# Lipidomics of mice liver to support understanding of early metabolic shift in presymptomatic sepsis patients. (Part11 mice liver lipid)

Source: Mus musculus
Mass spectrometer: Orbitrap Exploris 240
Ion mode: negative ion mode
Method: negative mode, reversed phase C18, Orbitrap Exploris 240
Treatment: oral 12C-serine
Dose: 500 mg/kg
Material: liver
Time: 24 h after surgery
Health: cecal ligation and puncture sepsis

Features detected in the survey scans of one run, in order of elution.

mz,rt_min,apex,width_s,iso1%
841.173,3.73,1.3e5,5,-
842.155,3.73,1.2e5,5,-
783.096,3.73,1.1e5,3,-
835.041,3.73,1.1e5,5,96
227.493,3.73,1.0e5,5,-
300.902,3.73,9.9e4,17,-
853.053,3.73,9.8e4,5,-
816.070,3.73,9.5e4,5,-
498.847,3.73,8.3e4,18,-
838.154,3.73,8.1e4,5,-
644.787,3.73,7.5e4,5,-
851.059,3.73,7.5e4,5,-
514.833,3.73,7.2e4,6,-
212.911,3.73,6.5e4,11,-
1458.239,3.74,3.7e5,4,95
812.115,3.74,3.0e5,5,74
843.145,3.74,2.9e5,5,81
201.071,3.74,2.5e5,4,-
869.051,3.74,2.1e5,4,-
870.046,3.74,2.0e5,5,65
1420.262,3.74,1.9e5,3,108
797.164,3.74,1.5e5,6,-
447.064,3.74,1.4e5,3,-
841.070,3.74,1.1e5,5,-
654.808,3.74,1.1e5,5,-
645.130,3.74,1.1e5,3,-
590.446,3.74,9.6e4,3,-
842.067,3.74,9.5e4,5,-
859.057,3.74,9.5e4,5,-
225.025,3.74,9.0e4,5,-
634.821,3.74,7.5e4,6,-
394.891,3.74,6.3e4,12,-
833.040,3.75,3.7e5,6,-
744.047,3.75,1.6e5,4,-
746.045,3.75,1.5e5,5,-
767.486,3.77,1.5e5,3,-
443.247,3.78,1.6e5,5,-
356.923,3.78,7.7e4,57,-
322.887,3.78,7.0e4,59,-
734.018,3.78,6.6e4,4,65
